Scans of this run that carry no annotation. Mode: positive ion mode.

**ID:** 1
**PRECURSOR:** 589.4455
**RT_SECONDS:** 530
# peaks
  (117.0903,868)
  (173.1528,1000)
  (175.1296,476)
  (231.1944,696)
  (233.1742,528)
  (581.4327,308)
  (586.1014,316)
  (586.4310,520)
  (586.7689,312)
  (587.7538,328)
//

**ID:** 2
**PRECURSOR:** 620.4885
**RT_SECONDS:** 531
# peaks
  (115.1099,156)
  (117.0902,116)
  (173.1523,219)
  (231.1945,99)
  (233.1729,108)
  (617.4636,256)
  (617.8015,391)
  (617.9316,108)
  (618.1342,145)
  (620.4833,1000)
//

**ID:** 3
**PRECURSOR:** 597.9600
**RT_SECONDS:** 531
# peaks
  (115.1103,289)
  (117.0909,193)
  (173.1523,581)
  (231.1951,226)
  (233.1740,146)
  (241.1973,118)
  (269.7189,216)
  (298.7396,139)
  (327.7593,152)
  (597.9542,1000)
//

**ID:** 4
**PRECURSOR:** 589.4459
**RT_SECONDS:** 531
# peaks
  (115.1107,276)
  (117.0908,770)
  (173.1528,1000)
  (175.1332,479)
  (231.1945,472)
  (233.1742,640)
  (291.2151,336)
  (349.2568,336)
  (407.2977,431)
  (586.7705,274)
//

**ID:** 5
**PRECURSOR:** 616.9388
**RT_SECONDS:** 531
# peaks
  (115.1115,165)
  (117.0897,196)
  (173.1519,275)
  (231.1917,118)
  (233.1734,154)
  (269.7191,249)
  (608.4172,173)
  (608.9202,138)
  (613.4312,109)
  (616.9318,1000)
//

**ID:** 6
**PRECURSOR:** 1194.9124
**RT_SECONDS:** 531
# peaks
  (115.1069,56)
  (173.1522,65)
  (176.1390,56)
  (467.1241,68)
  (611.4251,82)
  (611.9562,79)
  (631.4276,56)
  (655.4625,59)
  (917.5441,65)
  (1194.9036,1000)
//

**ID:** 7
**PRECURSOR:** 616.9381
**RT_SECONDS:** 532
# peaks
  (115.1104,98)
  (117.0909,89)
  (173.1526,343)
  (175.1321,168)
  (233.1739,129)
  (243.1761,100)
  (608.4161,96)
  (611.9709,202)
  (613.9264,106)
  (616.9326,1000)
//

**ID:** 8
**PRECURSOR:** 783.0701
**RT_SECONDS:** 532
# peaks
  (115.1114,78)
  (117.0886,102)
  (173.1526,176)
  (175.1311,54)
  (231.1956,58)
  (233.1723,57)
  (773.0809,32)
  (780.5946,1000)
  (781.0966,907)
  (783.0703,909)
//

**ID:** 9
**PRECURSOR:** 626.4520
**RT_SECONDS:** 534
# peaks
  (617.8011,334)
  (619.1205,279)
  (619.4524,233)
  (622.9610,438)
  (623.1433,445)
  (623.4673,799)
  (623.8085,339)
  (623.9628,243)
  (624.7939,1000)
  (626.4485,311)
//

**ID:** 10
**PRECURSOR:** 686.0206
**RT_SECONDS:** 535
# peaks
  (327.7599,280)
  (611.4171,462)
  (611.9227,430)
  (677.0096,452)
  (677.4901,398)
  (677.9901,409)
  (683.4874,731)
  (683.5559,312)
  (684.4821,366)
  (686.0190,1000)
//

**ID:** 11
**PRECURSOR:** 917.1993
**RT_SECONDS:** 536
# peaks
  (115.1106,477)
  (117.0906,278)
  (173.1531,1000)
  (175.1291,411)
  (231.1949,947)
  (233.1731,258)
  (241.1956,311)
  (289.2365,298)
  (291.2188,285)
  (347.2710,311)
//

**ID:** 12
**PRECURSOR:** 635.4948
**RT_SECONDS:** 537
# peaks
  (115.1113,79)
  (117.0897,94)
  (173.1502,102)
  (199.1315,121)
  (626.9750,163)
  (627.4758,158)
  (631.7656,129)
  (632.4327,124)
  (633.4379,121)
  (635.4909,1000)
//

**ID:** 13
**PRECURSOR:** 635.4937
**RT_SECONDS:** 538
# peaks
  (117.0906,38)
  (173.1525,98)
  (231.1962,50)
  (233.1747,56)
  (269.7186,37)
  (626.9746,100)
  (627.4750,68)
  (627.9789,63)
  (629.4553,36)
  (635.4889,1000)
//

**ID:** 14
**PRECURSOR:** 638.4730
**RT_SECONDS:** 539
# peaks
  (115.1128,125)
  (173.1520,107)
  (269.7193,128)
  (626.9685,203)
  (627.4768,126)
  (629.4578,159)
  (635.4876,980)
  (635.9906,939)
  (636.4927,595)
  (638.4680,1000)
//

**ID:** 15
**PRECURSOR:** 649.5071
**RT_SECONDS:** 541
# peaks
  (115.1119,61)
  (117.0912,74)
  (161.1194,52)
  (233.1739,64)
  (337.1033,144)
  (640.9865,74)
  (645.9547,52)
  (646.4531,169)
  (647.4720,87)
  (649.5020,1000)
//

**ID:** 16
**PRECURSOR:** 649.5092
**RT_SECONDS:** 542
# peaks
  (117.0892,80)
  (337.1030,74)
  (637.4351,52)
  (640.9849,107)
  (641.4916,58)
  (641.9836,66)
  (645.9564,94)
  (646.4619,119)
  (646.9508,79)
  (649.5035,1000)
//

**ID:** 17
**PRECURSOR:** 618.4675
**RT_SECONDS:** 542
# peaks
  (115.1104,393)
  (117.0900,341)
  (173.1517,1000)
  (175.1307,582)
  (231.1938,307)
  (233.1729,341)
  (269.7179,297)
  (298.7396,266)
  (327.7607,320)
  (618.4634,313)
//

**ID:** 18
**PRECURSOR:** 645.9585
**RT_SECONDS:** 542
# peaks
  (115.1116,142)
  (117.0915,91)
  (133.0834,140)
  (173.1525,175)
  (233.1728,91)
  (637.4449,111)
  (640.9799,118)
  (641.5011,103)
  (642.4548,188)
  (645.9546,1000)
//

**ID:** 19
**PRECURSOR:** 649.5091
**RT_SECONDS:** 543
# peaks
  (115.1100,40)
  (173.1527,62)
  (337.0998,51)
  (640.9921,62)
  (641.4900,62)
  (645.9562,104)
  (646.4518,205)
  (646.9579,67)
  (647.4553,97)
  (649.5034,1000)
//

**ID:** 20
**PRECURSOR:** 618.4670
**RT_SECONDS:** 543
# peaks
  (115.1105,306)
  (117.0899,536)
  (173.1532,1000)
  (174.1559,173)
  (175.1299,379)
  (231.1962,224)
  (233.1729,607)
  (291.2160,300)
  (407.2984,185)
  (618.4590,194)
//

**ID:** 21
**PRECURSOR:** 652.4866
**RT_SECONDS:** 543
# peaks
  (117.0907,54)
  (173.1539,78)
  (626.9733,70)
  (641.4942,55)
  (648.9313,68)
  (649.4274,88)
  (649.5042,928)
  (650.0064,1000)
  (650.5082,386)
  (652.4827,584)
//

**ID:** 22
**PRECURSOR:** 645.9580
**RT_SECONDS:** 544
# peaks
  (115.1101,99)
  (117.0896,90)
  (173.1522,131)
  (637.9429,97)
  (640.9928,119)
  (641.9455,103)
  (642.4509,162)
  (642.9522,139)
  (643.4479,95)
  (645.9533,1000)
//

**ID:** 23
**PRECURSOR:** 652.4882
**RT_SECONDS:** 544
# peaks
  (115.1108,59)
  (173.1529,49)
  (640.9933,76)
  (641.4943,85)
  (648.9321,79)
  (649.4406,68)
  (649.5032,1000)
  (650.0064,696)
  (650.5073,469)
  (652.4844,496)
//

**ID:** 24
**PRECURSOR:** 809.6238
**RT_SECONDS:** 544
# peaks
  (115.1111,145)
  (117.0922,145)
  (173.1517,142)
  (175.1311,91)
  (415.0364,78)
  (640.9365,189)
  (641.4442,124)
  (801.0923,80)
  (807.5308,80)
  (809.6123,1000)
//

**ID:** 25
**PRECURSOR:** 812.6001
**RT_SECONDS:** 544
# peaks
  (117.0901,106)
  (173.1536,169)
  (175.1311,103)
  (640.4420,114)
  (640.9492,157)
  (641.4406,117)
  (809.6144,852)
  (810.1130,1000)
  (810.6125,340)
  (812.5917,557)
//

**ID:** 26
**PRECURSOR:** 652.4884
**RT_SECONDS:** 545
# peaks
  (117.0903,43)
  (173.1528,66)
  (337.1002,42)
  (641.4910,48)
  (648.9347,79)
  (649.4365,65)
  (649.5044,861)
  (650.0058,1000)
  (650.5063,355)
  (652.4847,432)
//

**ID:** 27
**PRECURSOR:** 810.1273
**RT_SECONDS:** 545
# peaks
  (115.1101,577)
  (117.0903,371)
  (173.1534,1000)
  (231.1947,509)
  (233.1725,310)
  (291.2190,422)
  (371.2378,276)
  (640.4379,629)
  (640.9474,405)
  (659.4695,319)
//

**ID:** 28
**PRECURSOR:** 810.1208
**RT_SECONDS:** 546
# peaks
  (115.1124,93)
  (117.0901,65)
  (173.1526,140)
  (175.1341,46)
  (231.1956,106)
  (640.4380,100)
  (640.9333,68)
  (641.4438,60)
  (801.6090,63)
  (810.1134,1000)
//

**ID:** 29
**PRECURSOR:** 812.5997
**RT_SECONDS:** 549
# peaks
  (115.1101,128)
  (117.0894,93)
  (173.1527,216)
  (175.1313,67)
  (231.1955,60)
  (233.1746,87)
  (809.6143,962)
  (810.1166,1000)
  (810.6182,554)
  (812.5928,576)
//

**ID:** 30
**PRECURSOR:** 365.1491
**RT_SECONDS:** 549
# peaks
  (149.0249,1000)
  (177.1246,792)
  (225.1474,833)
  (243.0954,875)
//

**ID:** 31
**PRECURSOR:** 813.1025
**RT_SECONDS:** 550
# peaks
  (115.1117,99)
  (117.0908,59)
  (173.1528,238)
  (231.1946,97)
  (233.1703,81)
  (809.6140,707)
  (810.1155,1000)
  (810.6174,635)
  (811.1153,246)
  (813.0931,436)
//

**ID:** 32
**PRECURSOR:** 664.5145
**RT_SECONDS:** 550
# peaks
  (117.0909,126)
  (173.1541,152)
  (199.1652,138)
  (231.1955,120)
  (337.0978,106)
  (656.0008,267)
  (656.5015,208)
  (657.0011,158)
  (661.4512,114)
  (664.5095,1000)
//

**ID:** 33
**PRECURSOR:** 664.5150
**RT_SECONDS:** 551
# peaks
  (115.1100,27)
  (117.0897,63)
  (173.1528,105)
  (231.1932,31)
  (233.1714,26)
  (298.7345,24)
  (655.9980,94)
  (656.5004,54)
  (662.7822,23)
  (664.5103,1000)
//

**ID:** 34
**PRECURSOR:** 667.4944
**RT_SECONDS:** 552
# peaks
  (115.1109,58)
  (117.0902,85)
  (173.1524,119)
  (175.1340,43)
  (655.9963,66)
  (656.4949,96)
  (664.5098,1000)
  (665.0118,844)
  (665.5139,396)
  (667.4878,445)
//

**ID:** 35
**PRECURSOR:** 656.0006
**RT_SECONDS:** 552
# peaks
  (115.1096,394)
  (117.0893,211)
  (173.1526,345)
  (231.1923,520)
  (233.1721,184)
  (270.2208,278)
  (272.1943,188)
  (298.7387,184)
  (327.7561,292)
  (655.9927,1000)
//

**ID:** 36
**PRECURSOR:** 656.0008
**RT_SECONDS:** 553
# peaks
  (115.1101,350)
  (117.0890,267)
  (173.1529,664)
  (231.1936,449)
  (289.2357,198)
  (298.7360,220)
  (299.2395,220)
  (327.7558,303)
  (356.7772,242)
  (655.9957,1000)
//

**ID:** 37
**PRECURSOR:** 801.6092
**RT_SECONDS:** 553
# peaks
  (115.1116,228)
  (117.0896,201)
  (173.1521,460)
  (175.1327,159)
  (214.1458,163)
  (231.1917,343)
  (233.1738,266)
  (269.7143,201)
  (347.2784,204)
  (801.6013,1000)
//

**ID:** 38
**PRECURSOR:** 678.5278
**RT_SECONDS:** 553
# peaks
  (117.0900,96)
  (173.1494,110)
  (337.1021,87)
  (365.1354,235)
  (495.2733,71)
  (674.9677,170)
  (675.4742,274)
  (675.9725,117)
  (676.9960,69)
  (678.5276,1000)
//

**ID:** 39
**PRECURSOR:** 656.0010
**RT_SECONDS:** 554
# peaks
  (115.1109,148)
  (117.0902,94)
  (173.1523,463)
  (231.1942,262)
  (233.1727,193)
  (269.7191,236)
  (298.7406,172)
  (301.2174,143)
  (327.7604,138)
  (655.9957,1000)
//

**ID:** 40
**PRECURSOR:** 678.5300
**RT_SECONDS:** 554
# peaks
  (173.1523,94)
  (231.1938,55)
  (255.2318,60)
  (337.1102,47)
  (365.1360,125)
  (674.9719,133)
  (675.4769,178)
  (675.9776,137)
  (676.4645,62)
  (678.5245,1000)
//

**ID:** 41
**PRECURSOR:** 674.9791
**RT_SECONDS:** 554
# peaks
  (115.1102,96)
  (173.1533,169)
  (337.1031,178)
  (365.1341,112)
  (670.5141,134)
  (670.9689,191)
  (671.4644,244)
  (671.9869,150)
  (672.5181,93)
  (674.9750,1000)
//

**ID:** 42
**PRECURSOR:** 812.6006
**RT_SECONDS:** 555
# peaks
  (115.1106,108)
  (117.0901,59)
  (173.1533,180)
  (175.1315,34)
  (231.1943,77)
  (233.1732,39)
  (809.6149,1000)
  (810.1163,960)
  (810.6172,476)
  (812.5936,762)
//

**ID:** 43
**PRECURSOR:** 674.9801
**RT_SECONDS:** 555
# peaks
  (115.1105,130)
  (117.0909,61)
  (173.1519,155)
  (337.1039,65)
  (666.4575,87)
  (666.9637,65)
  (670.0077,83)
  (670.9671,201)
  (671.4715,189)
  (674.9746,1000)
//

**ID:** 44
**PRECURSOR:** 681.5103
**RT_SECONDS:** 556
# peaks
  (115.1115,56)
  (173.1513,73)
  (255.2291,43)
  (670.0095,49)
  (677.9531,51)
  (678.4487,60)
  (678.5248,1000)
  (679.0280,962)
  (679.5291,302)
  (681.5070,252)
//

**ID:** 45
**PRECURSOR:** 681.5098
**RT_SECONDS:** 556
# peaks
  (173.1506,86)
  (365.1322,44)
  (670.0129,49)
  (670.5121,88)
  (677.9559,81)
  (678.5256,1000)
  (678.9578,50)
  (679.0264,990)
  (679.5275,518)
  (681.5040,426)
//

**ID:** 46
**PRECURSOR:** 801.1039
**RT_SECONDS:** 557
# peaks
  (115.1106,474)
  (173.1531,788)
  (175.1316,281)
  (231.1925,402)
  (233.1733,301)
  (298.7434,253)
  (371.2299,217)
  (414.8139,265)
  (669.4655,229)
  (801.0997,1000)
//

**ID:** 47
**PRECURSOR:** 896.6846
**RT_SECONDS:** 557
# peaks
  (115.1119,89)
  (117.0907,63)
  (173.1503,190)
  (231.1989,72)
  (669.4598,112)
  (670.4597,82)
  (812.0978,74)
  (814.5698,127)
  (815.5659,118)
  (896.6747,1000)
//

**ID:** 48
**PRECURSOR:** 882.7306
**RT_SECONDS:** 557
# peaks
  (145.1213,1000)
  (217.1774,281)
  (289.2351,390)
  (290.2397,130)
  (361.2942,324)
  (433.3488,200)
  (505.4091,140)
  (865.7014,155)
  (866.6982,184)
  (882.7224,194)
//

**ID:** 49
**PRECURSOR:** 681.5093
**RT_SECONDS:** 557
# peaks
  (115.1114,48)
  (173.1519,53)
  (255.2328,49)
  (670.0100,41)
  (677.9484,75)
  (678.4578,76)
  (678.5261,820)
  (679.0276,1000)
  (679.5273,418)
  (681.5051,371)
//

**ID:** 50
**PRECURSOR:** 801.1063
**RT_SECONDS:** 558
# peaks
  (117.0912,136)
  (173.1525,535)
  (231.1950,154)
  (233.1738,281)
  (289.2354,145)
  (298.7384,145)
  (327.7588,196)
  (669.4620,190)
  (669.9677,148)
  (801.1028,1000)
//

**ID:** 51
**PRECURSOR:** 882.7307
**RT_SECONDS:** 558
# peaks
  (145.1209,1000)
  (217.1792,373)
  (289.2376,366)
  (290.2419,133)
  (361.2989,221)
  (433.3491,169)
  (669.4581,223)
  (800.3710,135)
  (865.6872,169)
  (882.7244,318)
//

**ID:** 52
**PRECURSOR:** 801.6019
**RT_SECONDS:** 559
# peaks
  (115.1102,251)
  (173.1527,519)
  (231.1958,345)
  (233.1751,247)
  (269.7177,264)
  (270.2169,221)
  (289.2360,221)
  (356.7845,238)
  (669.4633,315)
  (801.5990,1000)
//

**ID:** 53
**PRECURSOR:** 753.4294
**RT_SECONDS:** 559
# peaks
  (117.0860,99)
  (175.1299,77)
  (291.2207,97)
  (587.4595,75)
  (603.4040,72)
  (669.4628,1000)
  (669.9637,659)
  (670.4692,202)
  (670.9713,75)
  (671.4637,92)
//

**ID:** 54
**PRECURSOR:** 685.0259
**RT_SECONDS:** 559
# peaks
  (117.0949,88)
  (655.9999,106)
  (656.4846,70)
  (680.9987,418)
  (681.5048,1000)
  (681.6498,68)
  (682.0074,664)
  (682.5110,349)
  (682.8179,80)
  (683.5015,110)
//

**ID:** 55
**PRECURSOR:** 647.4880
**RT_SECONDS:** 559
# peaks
  (115.1109,467)
  (117.0905,427)
  (173.1528,1000)
  (174.1560,275)
  (175.1311,256)
  (231.1930,837)
  (233.1724,429)
  (291.2165,435)
  (349.2576,272)
  (647.4788,248)
//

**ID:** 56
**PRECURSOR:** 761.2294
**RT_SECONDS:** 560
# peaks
  (108.0820,199)
  (175.1290,299)
  (233.1696,402)
  (563.3683,163)
  (737.4873,171)
  (755.1977,231)
  (755.5618,159)
  (759.2300,594)
  (759.5704,853)
  (761.2189,1000)
//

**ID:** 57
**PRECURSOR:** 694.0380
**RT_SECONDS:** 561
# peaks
  (115.0728,202)
  (115.1110,197)
  (159.1370,162)
  (174.1577,202)
  (175.1351,156)
  (356.7842,208)
  (656.0001,197)
  (691.5186,341)
  (692.5292,399)
  (694.0334,1000)
//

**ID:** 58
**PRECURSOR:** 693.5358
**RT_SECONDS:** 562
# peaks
  (115.1138,82)
  (173.1501,140)
  (231.1980,109)
  (561.4456,89)
  (685.0246,105)
  (685.5137,85)
  (687.4891,70)
  (688.0037,99)
  (691.5725,72)
  (693.5292,1000)
//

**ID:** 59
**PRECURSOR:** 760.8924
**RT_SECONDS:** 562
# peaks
  (115.0737,376)
  (117.0915,268)
  (157.1019,204)
  (409.2618,236)
  (447.2844,244)
  (505.3289,224)
  (679.4543,216)
  (753.8871,252)
  (759.2338,920)
  (760.8842,1000)
//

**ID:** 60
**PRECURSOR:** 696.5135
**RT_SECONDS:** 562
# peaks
  (108.0844,69)
  (115.1124,69)
  (117.0886,121)
  (531.3898,99)
  (685.0110,84)
  (687.9993,95)
  (693.5308,1000)
  (694.0299,666)
  (694.5305,262)
  (696.5091,502)
//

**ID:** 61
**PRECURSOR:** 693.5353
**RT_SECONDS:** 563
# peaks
  (115.1103,30)
  (117.0898,32)
  (173.1519,58)
  (175.1304,24)
  (231.1962,30)
  (685.0142,97)
  (685.5174,54)
  (686.0212,30)
  (687.9922,33)
  (693.5303,1000)
//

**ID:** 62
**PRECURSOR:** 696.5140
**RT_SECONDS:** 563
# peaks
  (115.1110,73)
  (173.1525,202)
  (269.7169,68)
  (685.0162,84)
  (685.5183,109)
  (686.5174,68)
  (693.5308,915)
  (694.0309,1000)
  (694.5344,406)
  (696.5094,390)
//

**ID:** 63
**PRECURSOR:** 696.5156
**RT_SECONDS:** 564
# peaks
  (115.1112,46)
  (173.1529,127)
  (233.1750,55)
  (269.7162,44)
  (685.0175,79)
  (685.5159,76)
  (693.5311,995)
  (694.0320,1000)
  (694.5336,494)
  (696.5104,586)
//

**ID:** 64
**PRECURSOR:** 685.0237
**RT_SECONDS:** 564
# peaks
  (115.1100,219)
  (117.0902,269)
  (173.1537,304)
  (269.7160,242)
  (298.7362,273)
  (327.7610,331)
  (385.7972,289)
  (519.3952,246)
  (682.8450,250)
  (685.0145,1000)
//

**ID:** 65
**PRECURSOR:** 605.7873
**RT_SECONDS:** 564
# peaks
  (115.1103,432)
  (117.0909,326)
  (173.1527,306)
  (598.4586,367)
  (599.4642,259)
  (600.1100,364)
  (600.4379,238)
  (603.7920,388)
  (604.1289,749)
  (605.7796,1000)
//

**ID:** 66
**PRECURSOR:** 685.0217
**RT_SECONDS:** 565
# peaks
  (115.1111,134)
  (173.1522,522)
  (231.1956,237)
  (269.7161,120)
  (298.7382,127)
  (356.7801,135)
  (681.5013,116)
  (682.8469,198)
  (683.4921,121)
  (685.0179,1000)
//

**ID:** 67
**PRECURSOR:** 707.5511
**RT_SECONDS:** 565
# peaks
  (173.1533,160)
  (227.2014,146)
  (281.2479,115)
  (283.2631,292)
  (365.1345,370)
  (366.1422,115)
  (703.9974,261)
  (704.4951,264)
  (705.0062,181)
  (707.5439,1000)
//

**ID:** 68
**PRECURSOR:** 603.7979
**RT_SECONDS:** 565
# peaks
  (117.0880,550)
  (173.1534,692)
  (272.1972,625)
  (598.4554,683)
  (598.7975,708)
  (599.7766,650)
  (600.1101,1000)
  (600.4484,417)
  (601.4281,442)
  (603.7966,742)
//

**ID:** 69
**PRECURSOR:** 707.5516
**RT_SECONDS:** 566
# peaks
  (115.1099,101)
  (117.0882,136)
  (283.2619,87)
  (365.1387,227)
  (703.9964,159)
  (704.4984,217)
  (704.9955,152)
  (705.4955,77)
  (705.5985,67)
  (707.5469,1000)
//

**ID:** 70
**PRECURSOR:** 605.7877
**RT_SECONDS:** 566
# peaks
  (173.1519,353)
  (175.1300,195)
  (598.1215,264)
  (598.4553,289)
  (598.7932,237)
  (599.7701,273)
  (600.1094,334)
  (602.4280,149)
  (603.7936,508)
  (605.7821,1000)
//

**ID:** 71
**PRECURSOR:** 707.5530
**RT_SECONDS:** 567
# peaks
  (115.1100,48)
  (117.0916,53)
  (173.1514,37)
  (365.1342,110)
  (699.0352,35)
  (703.9955,116)
  (704.4977,221)
  (704.9990,82)
  (705.4954,57)
  (707.5460,1000)
//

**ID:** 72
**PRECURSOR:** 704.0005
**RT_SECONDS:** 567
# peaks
  (115.1094,110)
  (117.0903,184)
  (173.1532,253)
  (283.2628,113)
  (365.1359,115)
  (699.9847,194)
  (700.4983,115)
  (700.9984,131)
  (702.1903,111)
  (703.9939,1000)
//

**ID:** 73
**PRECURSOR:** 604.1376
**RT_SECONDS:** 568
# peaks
  (115.1108,399)
  (117.0898,480)
  (173.1519,696)
  (298.7456,345)
  (598.1205,608)
  (598.4526,1000)
  (598.7803,345)
  (599.7664,730)
  (600.1055,716)
  (600.7678,459)
//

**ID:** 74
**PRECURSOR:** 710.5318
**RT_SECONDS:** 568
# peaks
  (173.1509,65)
  (365.1333,79)
  (699.5256,63)
  (706.4706,86)
  (706.9792,56)
  (707.4717,111)
  (707.5447,953)
  (708.0474,1000)
  (708.5486,397)
  (710.5261,265)
//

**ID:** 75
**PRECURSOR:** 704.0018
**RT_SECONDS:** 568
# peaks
  (115.1111,101)
  (173.1528,195)
  (175.1333,78)
  (231.1916,65)
  (365.1322,227)
  (699.9896,172)
  (700.4902,200)
  (700.8615,68)
  (701.4899,86)
  (703.9936,1000)
//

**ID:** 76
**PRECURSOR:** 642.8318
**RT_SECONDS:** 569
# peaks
  (115.1125,167)
  (173.1523,353)
  (269.7167,174)
  (636.8148,364)
  (637.1450,407)
  (637.4788,283)
  (638.4691,229)
  (638.7997,252)
  (639.1355,264)
  (642.8280,1000)
//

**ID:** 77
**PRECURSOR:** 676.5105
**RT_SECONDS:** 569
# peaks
  (115.1109,254)
  (117.0901,258)
  (173.1524,1000)
  (175.1330,226)
  (231.1959,427)
  (233.1737,353)
  (289.2359,212)
  (291.2160,293)
  (365.1318,375)
  (366.1386,244)
//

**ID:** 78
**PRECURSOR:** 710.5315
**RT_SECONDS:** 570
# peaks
  (115.1097,45)
  (173.1510,54)
  (706.4766,40)
  (706.9761,122)
  (707.4832,85)
  (707.5471,1000)
  (707.9841,65)
  (708.0491,867)
  (708.5518,517)
  (710.5266,338)
//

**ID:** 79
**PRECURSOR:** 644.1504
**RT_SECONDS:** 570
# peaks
  (117.0895,398)
  (231.1945,224)
  (233.1732,204)
  (636.8187,166)
  (637.1517,413)
  (637.4836,410)
  (638.4629,183)
  (638.7991,140)
  (642.4890,709)
  (644.1407,1000)
//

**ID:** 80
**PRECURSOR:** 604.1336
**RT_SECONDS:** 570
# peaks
  (117.0913,533)
  (173.1535,1000)
  (175.1316,496)
  (272.1956,620)
  (598.1157,562)
  (598.4533,686)
  (598.7838,686)
  (599.7751,744)
  (600.1056,708)
  (604.1308,620)
//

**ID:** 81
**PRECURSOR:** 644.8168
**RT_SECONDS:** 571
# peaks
  (173.1535,243)
  (298.7395,230)
  (636.8145,373)
  (637.1443,292)
  (638.4648,273)
  (638.8045,315)
  (642.4871,880)
  (642.8299,1000)
  (643.1609,662)
  (644.8087,523)
//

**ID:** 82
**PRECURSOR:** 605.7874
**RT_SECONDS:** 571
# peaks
  (117.0897,192)
  (598.4552,310)
  (598.7828,366)
  (599.7669,335)
  (600.1063,379)
  (600.4465,192)
  (600.7733,248)
  (603.7909,559)
  (604.1266,459)
  (605.7830,1000)
//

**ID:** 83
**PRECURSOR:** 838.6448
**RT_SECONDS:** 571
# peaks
  (115.0749,331)
  (115.1140,256)
  (173.1535,519)
  (231.1936,233)
  (364.1922,210)
  (698.4830,436)
  (698.9899,489)
  (831.1569,286)
  (835.5605,226)
  (838.6328,1000)
//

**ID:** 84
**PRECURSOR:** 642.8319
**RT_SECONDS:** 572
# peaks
  (115.1107,195)
  (117.0902,435)
  (173.1524,489)
  (429.2771,185)
  (636.8152,351)
  (637.1506,304)
  (637.4769,224)
  (638.8011,447)
  (639.1369,249)
  (642.8281,1000)
//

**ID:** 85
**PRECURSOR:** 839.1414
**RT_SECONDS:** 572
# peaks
  (115.1109,185)
  (117.0893,128)
  (173.1513,143)
  (233.1751,94)
  (698.9919,161)
  (836.6627,100)
  (836.9582,109)
  (837.4392,82)
  (837.6060,88)
  (839.1329,1000)
//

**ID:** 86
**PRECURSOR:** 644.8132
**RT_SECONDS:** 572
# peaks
  (115.1095,274)
  (117.0896,231)
  (173.1562,315)
  (637.1496,511)
  (637.4832,276)
  (638.7959,240)
  (642.4904,819)
  (642.8259,1000)
  (643.1569,518)
  (644.8116,486)
//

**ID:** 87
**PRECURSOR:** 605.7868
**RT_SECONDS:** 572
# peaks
  (272.1964,318)
  (598.1187,427)
  (598.4505,318)
  (598.7899,367)
  (599.7763,461)
  (600.1027,312)
  (600.4438,306)
  (603.7974,567)
  (604.1319,258)
  (605.7825,1000)
//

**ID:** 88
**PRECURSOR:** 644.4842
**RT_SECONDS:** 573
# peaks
  (233.1762,155)
  (636.8136,254)
  (637.1508,303)
  (637.4839,222)
  (638.4705,148)
  (638.8069,176)
  (639.1367,181)
  (642.4863,739)
  (642.8215,1000)
  (644.4786,958)
//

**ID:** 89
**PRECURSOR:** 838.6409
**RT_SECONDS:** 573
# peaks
  (115.1140,105)
  (117.0927,127)
  (173.1525,150)
  (231.1950,164)
  (289.2342,73)
  (587.4614,93)
  (698.9972,80)
  (699.4774,102)
  (830.6136,125)
  (838.6381,1000)
//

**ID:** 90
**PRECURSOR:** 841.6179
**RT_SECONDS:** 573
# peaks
  (115.1123,172)
  (117.0899,107)
  (173.1514,161)
  (231.1941,163)
  (233.1700,119)
  (699.4949,113)
  (838.6378,866)
  (839.1363,1000)
  (839.6404,404)
  (841.6137,523)
//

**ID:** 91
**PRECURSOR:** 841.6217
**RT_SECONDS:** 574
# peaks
  (115.1107,130)
  (117.0899,144)
  (173.1529,156)
  (231.1931,99)
  (233.1713,91)
  (587.4644,70)
  (838.6353,730)
  (839.1348,1000)
  (839.6362,595)
  (841.6123,757)
//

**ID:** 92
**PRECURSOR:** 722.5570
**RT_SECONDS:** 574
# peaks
  (115.1107,264)
  (116.1142,113)
  (117.0891,203)
  (231.1914,189)
  (233.1780,156)
  (587.4741,127)
  (689.9783,123)
  (705.5101,146)
  (714.0490,189)
  (722.5525,1000)
//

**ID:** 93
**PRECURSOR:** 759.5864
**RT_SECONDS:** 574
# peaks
  (117.0911,1000)
  (173.1529,561)
  (175.1334,979)
  (233.1777,551)
  (291.2140,581)
  (587.4688,643)
  (622.4207,469)
  (679.4538,622)
  (737.5021,490)
  (754.2216,643)
//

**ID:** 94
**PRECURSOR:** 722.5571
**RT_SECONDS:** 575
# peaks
  (115.1102,84)
  (117.0893,54)
  (173.1541,109)
  (175.1316,91)
  (231.1910,57)
  (283.2606,51)
  (587.4651,61)
  (714.0309,68)
  (720.5325,50)
  (722.5505,1000)
//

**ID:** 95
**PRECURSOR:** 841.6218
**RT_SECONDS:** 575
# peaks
  (115.1106,69)
  (117.0902,176)
  (173.1532,138)
  (231.1915,62)
  (233.1696,78)
  (587.4630,83)
  (838.6356,1000)
  (839.1375,758)
  (839.6390,725)
  (841.6137,592)
//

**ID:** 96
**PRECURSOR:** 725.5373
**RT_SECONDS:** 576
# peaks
  (115.1111,60)
  (117.0915,88)
  (173.1521,140)
  (714.0300,81)
  (714.5521,54)
  (715.0409,52)
  (722.5539,1000)
  (723.0525,676)
  (723.5541,474)
  (725.5316,733)
//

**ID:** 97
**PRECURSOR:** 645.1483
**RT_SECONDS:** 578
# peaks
  (173.1523,358)
  (637.1498,320)
  (637.4855,288)
  (638.4723,262)
  (638.8007,293)
  (642.4895,893)
  (642.8254,1000)
  (643.1585,609)
  (643.4928,352)
  (645.1425,367)
//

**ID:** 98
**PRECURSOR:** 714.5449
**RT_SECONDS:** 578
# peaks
  (115.1118,358)
  (117.0878,142)
  (173.1523,693)
  (231.1936,369)
  (233.1689,139)
  (269.7214,165)
  (289.2342,146)
  (347.2765,146)
  (356.7787,177)
  (714.5395,1000)
//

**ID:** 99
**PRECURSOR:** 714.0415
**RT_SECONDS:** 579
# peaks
  (115.1107,157)
  (117.0897,176)
  (173.1527,346)
  (175.1322,86)
  (231.1949,179)
  (233.1742,148)
  (270.2235,136)
  (301.2145,171)
  (327.7628,253)
  (714.0384,1000)
//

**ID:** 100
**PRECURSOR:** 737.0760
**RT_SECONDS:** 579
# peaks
  (115.1097,115)
  (173.0968,68)
  (173.1610,76)
  (297.2794,66)
  (733.0172,80)
  (733.5074,172)
  (734.0201,115)
  (734.5005,66)
  (735.4916,234)
  (737.0679,1000)
//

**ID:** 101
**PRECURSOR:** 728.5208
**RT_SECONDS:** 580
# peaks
  (115.1110,32)
  (173.1525,51)
  (214.1549,37)
  (725.0289,822)
  (725.5307,1000)
  (726.0321,654)
  (726.5342,184)
  (728.5106,254)
//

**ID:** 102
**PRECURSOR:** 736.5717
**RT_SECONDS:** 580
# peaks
  (173.1523,41)
  (233.1787,23)
  (371.1042,33)
  (728.0514,31)
  (733.0141,162)
  (733.5169,135)
  (733.6561,32)
  (734.0172,154)
  (734.5167,74)
  (736.5668,1000)
//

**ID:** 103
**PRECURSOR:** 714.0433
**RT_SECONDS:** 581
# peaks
  (115.1107,239)
  (117.0893,109)
  (173.1529,470)
  (231.1951,288)
  (233.1723,178)
  (269.7189,107)
  (298.7386,245)
  (327.7605,137)
  (356.7809,97)
  (714.0372,1000)
//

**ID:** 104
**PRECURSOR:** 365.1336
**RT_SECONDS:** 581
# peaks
  (141.1209,39)
  (151.0946,32)
  (158.9625,27)
  (165.0752,32)
  (243.0944,53)
  (284.2650,29)
  (347.3111,36)
  (363.2063,32)
  (365.1349,1000)
//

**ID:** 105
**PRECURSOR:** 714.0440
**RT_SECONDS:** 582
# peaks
  (115.1104,191)
  (117.0895,162)
  (173.1522,348)
  (231.1947,210)
  (233.1728,154)
  (269.7189,205)
  (289.2349,153)
  (298.7378,180)
  (356.7803,117)
  (714.0387,1000)
//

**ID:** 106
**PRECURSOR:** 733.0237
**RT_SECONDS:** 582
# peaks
  (115.1097,206)
  (117.0890,86)
  (233.1747,106)
  (269.2445,70)
  (725.0050,72)
  (729.0108,478)
  (729.5131,298)
  (730.0105,104)
  (730.5253,90)
  (733.0156,1000)
//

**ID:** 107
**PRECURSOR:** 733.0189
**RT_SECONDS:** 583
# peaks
  (115.1109,76)
  (117.0880,91)
  (173.1514,179)
  (231.1910,63)
  (728.5131,132)
  (729.0118,313)
  (729.5085,166)
  (730.0231,149)
  (730.5222,99)
  (733.0161,1000)
//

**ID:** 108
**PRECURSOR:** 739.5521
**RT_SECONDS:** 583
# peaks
  (115.1104,90)
  (173.1524,74)
  (735.4881,92)
  (735.9933,109)
  (736.4896,117)
  (736.5663,921)
  (737.0012,57)
  (737.0670,1000)
  (737.5715,478)
  (739.5460,449)
//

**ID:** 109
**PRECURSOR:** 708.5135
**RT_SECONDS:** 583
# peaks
  (173.1524,398)
  (175.1313,274)
  (231.1913,357)
  (233.1767,249)
  (365.1322,403)
  (366.1382,444)
  (495.2635,220)
  (551.3278,320)
  (607.3859,311)
  (708.5142,1000)
//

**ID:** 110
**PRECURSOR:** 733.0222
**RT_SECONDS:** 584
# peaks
  (115.1103,131)
  (117.0900,72)
  (173.1517,144)
  (175.1333,75)
  (231.1935,100)
  (728.5041,147)
  (729.0151,329)
  (729.5137,181)
  (730.0223,106)
  (733.0164,1000)
//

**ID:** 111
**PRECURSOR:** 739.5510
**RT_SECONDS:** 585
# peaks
  (173.1530,58)
  (728.0484,48)
  (735.5002,41)
  (736.0002,63)
  (736.4961,129)
  (736.5668,862)
  (737.0699,1000)
  (737.4993,40)
  (737.5715,459)
  (739.5464,293)
//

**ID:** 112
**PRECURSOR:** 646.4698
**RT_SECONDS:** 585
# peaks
  (173.1527,131)
  (638.8024,181)
  (639.1365,116)
  (642.8221,199)
  (643.1599,170)
  (643.4948,209)
  (644.1428,696)
  (644.4767,1000)
  (644.8100,503)
  (646.4616,182)
//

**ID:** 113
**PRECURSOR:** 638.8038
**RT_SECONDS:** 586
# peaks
  (115.1104,280)
  (117.0885,171)
  (173.1538,431)
  (231.1924,145)
  (233.1740,347)
  (269.7177,217)
  (327.7577,198)
  (636.8148,1000)
  (637.1494,737)
  (638.8015,186)
//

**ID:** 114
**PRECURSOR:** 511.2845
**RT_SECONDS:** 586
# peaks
  (131.0818,84)
  (133.0846,84)
  (133.1018,88)
  (142.9370,1000)
  (199.1326,137)
  (254.1198,100)
  (267.2224,88)
  (286.7914,84)
  (329.1909,84)
  (511.2791,177)
//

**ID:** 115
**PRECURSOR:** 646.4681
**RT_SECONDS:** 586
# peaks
  (173.1521,165)
  (638.8040,259)
  (639.1368,150)
  (642.8243,169)
  (643.1594,190)
  (643.4946,150)
  (644.1423,937)
  (644.4776,1000)
  (644.8107,694)
  (646.4611,260)
//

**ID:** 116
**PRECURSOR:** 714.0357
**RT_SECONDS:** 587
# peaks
  (115.1090,328)
  (117.0890,337)
  (173.1533,1000)
  (175.1301,323)
  (214.1548,290)
  (231.1946,441)
  (233.1718,348)
  (269.7175,204)
  (289.2370,215)
  (405.3184,238)
//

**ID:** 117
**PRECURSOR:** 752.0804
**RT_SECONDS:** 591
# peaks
  (115.1125,238)
  (269.2863,205)
  (289.8974,221)
  (334.8823,287)
  (359.2538,230)
  (369.2559,270)
  (413.8911,230)
  (579.3644,279)
  (737.4999,213)
  (752.0736,1000)
//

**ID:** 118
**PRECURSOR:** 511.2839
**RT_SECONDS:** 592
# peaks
  (115.1175,62)
  (142.9377,1000)
  (144.9336,119)
  (175.1351,71)
  (239.2453,68)
  (306.8897,74)
  (414.7651,65)
  (455.3311,68)
  (497.4746,80)
  (511.2808,402)
//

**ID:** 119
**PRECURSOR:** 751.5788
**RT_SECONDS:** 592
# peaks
  (115.1098,143)
  (164.9237,125)
  (173.1515,125)
  (216.9333,99)
  (233.1714,198)
  (243.9455,117)
  (705.5096,139)
  (743.0544,132)
  (746.0443,125)
  (751.5710,1000)
//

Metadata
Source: Homo sapiens
MS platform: maXis
Material: skin swab
Title: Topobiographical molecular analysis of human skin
